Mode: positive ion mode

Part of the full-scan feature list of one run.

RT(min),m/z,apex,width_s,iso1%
2.49,486.220,4.8e1,4,-
2.49,166.469,1.0e2,3,-
2.49,166.401,7.2e1,3,-
2.49,166.913,6.7e1,3,-
2.49,684.059,5.0e1,5,-
2.49,236.137,4.4e1,4,-
2.50,368.091,8.0e1,8,-
2.50,197.049,7.0e1,4,-
2.50,367.099,6.4e1,4,-
2.50,686.072,5.9e1,3,-
2.50,178.054,5.7e1,3,-
2.51,518.986,2.0e2,8,45
2.51,369.114,1.8e2,4,-
2.51,524.983,1.0e2,9,-
2.51,291.117,6.9e1,4,-
2.51,320.003,6.8e1,3,-
2.51,432.859,5.2e1,4,-
2.51,186.986,5.1e1,4,-
2.51,297.083,4.8e1,9,-
2.51,205.045,4.0e1,7,-
2.51,513.981,3.9e1,6,-
2.52,534.970,1.3e2,10,33
2.52,538.976,6.8e1,6,-
2.52,401.100,4.3e1,6,-
2.53,142.995,1.2e2,5,-
2.53,200.095,4.0e1,3,-
2.54,145.053,4.5e1,12,-
2.54,384.850,3.9e1,3,-
2.55,186.972,1.3e2,3,-
2.55,434.861,8.4e1,6,-
2.55,260.931,3.9e1,6,-
2.56,163.987,7.4e1,6,-
2.57,265.998,1.4e2,3,16
2.57,435.027,1.0e2,4,-
2.57,169.051,6.8e1,4,-
2.57,342.121,5.0e1,4,-
2.57,117.103,4.3e1,4,-
2.58,384.015,9.9e1,4,-
2.58,182.966,5.7e1,13,-
2.58,387.028,4.1e1,3,-
